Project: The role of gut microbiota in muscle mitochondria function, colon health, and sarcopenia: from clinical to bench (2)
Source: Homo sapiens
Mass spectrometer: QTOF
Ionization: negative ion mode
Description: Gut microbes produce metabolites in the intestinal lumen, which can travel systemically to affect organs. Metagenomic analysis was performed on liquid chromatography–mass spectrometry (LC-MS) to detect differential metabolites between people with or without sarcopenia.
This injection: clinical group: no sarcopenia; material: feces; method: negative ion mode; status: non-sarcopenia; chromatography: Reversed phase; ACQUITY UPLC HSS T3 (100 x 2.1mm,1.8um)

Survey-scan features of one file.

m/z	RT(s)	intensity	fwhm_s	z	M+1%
438.136	170	5.7e2	2	-	-
153.092	170	3.2e2	3	-	-
138.056	171	1.4e3	3	-	-
253.108	171	1.1e3	3	-	-
123.045	171	5.4e2	2	-	-
224.058	171	4.0e2	2	-	-
486.256	171	3.4e2	4	-	-
300.192	171	2.7e2	2	-	-
293.150	171	3.4e2	2	-	-
245.094	171	3.3e2	2	-	-
254.176	172	3.8e2	6	-	-
358.197	172	8.6e2	4	-	-
245.896	172	4.3e2	38	-	-
286.176	172	4.1e2	4	-	-
229.065	173	5.8e2	3	-	-
185.875	173	2.9e2	4	-	-
167.908	173	3.0e2	4	-	-
504.176	174	6.5e2	4	-	-
186.856	174	3.0e2	6	-	-
313.048	175	8.1e2	2	-	-
254.949	175	3.2e2	7	-	-
124.891	175	2.8e2	7	-	-
232.119	175	5.7e2	2	-	-
215.084	175	4.4e2	3	-	-
146.083	175	4.4e2	2	-	-
119.947	175	3.4e2	8	-	-
130.944	175	3.4e2	9	-	-
125.025	176	4.3e2	5	-	-
268.953	176	3.5e2	5	-	-
323.117	176	3.5e2	2	-	-
663.221	176	3.4e2	2	-	-
285.040	176	2.6e2	4	-	-
403.033	176	5.1e2	5	-	-
195.029	176	3.7e2	3	-	-
97.961	176	3.2e2	8	-	-
303.050	177	1.2e3	8	-	-
301.035	177	7.2e2	6	-	-
134.062	177	6.3e2	2	-	-
467.904	177	5.9e2	3	-	-
431.928	177	5.3e2	6	-	-
222.041	177	5.1e2	2	-	-
465.906	177	4.9e2	4	-	-
325.994	177	4.9e2	3	-	-
368.062	177	1.0e3	5	-	-
411.082	177	1.0e3	3	-	-
147.033	177	9.0e2	3	-	-
429.931	177	8.1e2	5	-	-
188.036	177	8.0e2	3	-	-
344.182	177	6.0e2	3	-	-
269.042	177	5.7e2	3	-	-
370.881	177	4.9e2	3	-	-
144.045	177	4.9e2	2	-	-
304.014	177	3.6e2	2	-	-
287.057	177	3.2e2	5	-	-
151.040	177	3.1e2	4	-	-
267.025	177	2.9e2	2	-	-
251.030	178	1.3e3	4	-	-
532.261	178	6.5e2	2	-	-
189.858	178	5.0e2	113	-	-
359.077	178	3.0e2	3	-	-
363.942	178	2.7e2	7	-	-
1036.990	178	2.3e2	3	-	-
311.056	178	6.9e2	5	-	-
119.018	178	5.7e2	2	-	-
349.092	178	3.9e2	4	-	-
267.066	178	2.9e2	2	-	-
261.087	179	3.5e2	7	-	-
201.113	179	2.2e2	4	-	-
172.098	179	5.7e2	2	-	-
214.880	179	3.1e2	5	-	-
217.851	179	2.8e2	4	-	-
243.171	180	8.4e2	3	-	-
283.118	181	5.3e2	4	-	-
329.100	181	5.1e2	5	-	-
180.832	181	3.1e2	4	-	-
233.085	182	1.5e3	3	-	-
347.919	182	8.6e2	3	-	-
265.084	182	7.1e2	3	-	-
341.071	182	5.0e2	3	-	-
299.863	182	4.7e2	2	-	-
251.095	182	3.9e2	4	-	-
325.957	182	3.2e2	2	-	-
347.020	182	3.2e2	2	-	-
245.013	182	1.4e3	3	-	-
268.059	182	1.2e3	3	-	-
303.032	182	9.1e2	3	-	-
241.041	182	8.5e2	3	-	-
367.171	182	6.2e2	2	-	-
297.866	182	5.4e2	3	-	-
82.071	182	5.3e2	3	-	-
203.093	182	4.4e2	3	-	-
344.046	182	3.8e2	2	-	-
403.934	182	3.7e2	3	-	-
514.892	182	2.9e2	4	-	-
395.134	183	3.6e2	4	-	-
232.975	183	3.0e2	5	-	-
344.182	183	7.0e2	3	-	-
137.061	183	6.9e2	3	-	-
486.256	183	5.4e2	4	-	-
371.229	183	4.7e2	2	-	-
243.124	183	3.5e2	16	-	-
321.907	183	3.1e2	3	-	-
422.192	183	2.8e2	3	-	-
305.915	184	1.3e3	3	-	-
223.061	184	1.1e3	3	-	-
343.889	184	8.6e2	3	-	-
177.056	184	7.2e2	3	-	-
633.201	184	5.9e2	4	-	-
363.119	184	1.7e3	3	-	-
307.912	184	9.1e2	2	-	-
179.035	184	6.7e2	7	-	-
339.877	184	5.6e2	2	-	-
248.009	184	3.4e2	2	-	-
245.035	185	7.7e2	3	-	-
169.049	185	6.3e2	2	-	-
97.066	185	4.3e2	2	-	-
210.900	185	2.6e2	6	-	-
289.071	185	1.3e3	3	-	-
211.097	185	9.7e2	3	-	-
247.887	185	3.4e2	2	-	-
119.037	185	3.1e2	6	-	-
271.082	186	1.3e3	3	-	-
393.893	186	4.6e2	26	-	-
399.038	187	1.6e3	3	-	-
107.051	187	1.4e3	3	-	-
313.878	187	1.4e3	3	-	-
311.881	187	1.4e3	3	-	-
178.087	187	5.4e2	3	-	-
233.893	187	4.6e2	2	-	-
187.098	187	4.3e2	47	-	-
315.875	187	4.2e2	2	-	-
235.891	187	3.6e2	2	-	-
363.943	188	4.0e2	12	-	-
254.949	188	3.3e2	7	-	-
268.953	188	2.9e2	8	-	-
236.093	188	4.9e2	2	-	-
269.914	188	3.2e2	7	-	-
209.949	189	8.2e2	27	-	-
111.082	189	4.2e2	2	-	-
411.106	190	1.2e3	3	-	-
229.098	190	1.5e3	3	-	-
375.130	190	1.2e3	3	-	-
255.088	190	1.0e3	3	-	-
438.126	190	7.8e2	3	-	-
413.105	190	4.3e2	2	-	-
562.200	190	3.2e2	2	-	-
214.880	190	3.1e2	3	-	-
217.859	190	3.0e2	4	-	-
700.313	191	4.5e2	5	-	-
172.099	191	3.9e2	3	-	-
194.956	191	3.3e2	11	-	-
283.081	191	4.7e2	3	-	-
220.061	192	7.6e2	4	-	-
718.298	192	5.0e2	2	-	-
186.856	192	2.5e2	7	-	-
220.847	192	4.0e2	33	-	-
243.897	193	7.1e2	26	-	-
209.081	193	5.3e2	3	-	-
349.140	193	3.5e2	2	-	-
201.025	193	3.1e2	5	-	-
1036.992	193	2.8e2	6	-	-
173.013	193	2.4e2	4	-	-
241.108	194	5.3e2	4	-	-
167.909	194	2.9e2	4	-	-
409.150	194	6.3e2	2	-	-
289.071	194	5.0e2	4	-	-
145.862	194	4.1e2	34	-	-
301.165	194	2.9e2	2	-	-
410.035	195	1.6e3	3	1	20
231.069	195	1.3e3	3	-	-
450.005	195	8.6e2	2	-	-
370.147	195	4.9e2	2	-	-
367.173	195	4.1e2	2	-	-
369.111	195	4.1e2	2	-	-
983.990	195	2.8e2	20	-	-
333.134	195	1.2e3	3	-	-
405.119	195	5.2e2	2	-	-
363.118	195	4.1e2	2	-	-
327.052	196	5.9e2	3	-	-
396.128	196	5.3e2	3	-	-
243.081	196	4.8e2	2	-	-
166.866	196	4.0e2	32	-	-
281.102	196	3.7e2	6	-	-
319.082	197	6.6e2	2	-	-
357.213	197	4.6e2	3	-	-
137.061	197	8.2e2	2	-	-
215.092	197	7.2e2	4	-	-
381.191	197	6.3e2	2	-	-
217.851	197	4.2e2	12	-	-
330.203	198	6.7e2	4	-	-
135.046	198	4.3e2	3	-	-
269.914	198	3.3e2	14	-	-
201.025	198	3.1e2	3	-	-
173.082	198	3.0e2	7	-	-
254.948	198	2.8e2	5	-	-
1036.992	198	2.6e2	3	-	-
217.107	198	1.3e3	3	-	-
143.071	199	1.3e3	50	-	-
269.102	199	3.8e2	2	-	-
181.839	199	2.7e2	5	-	-
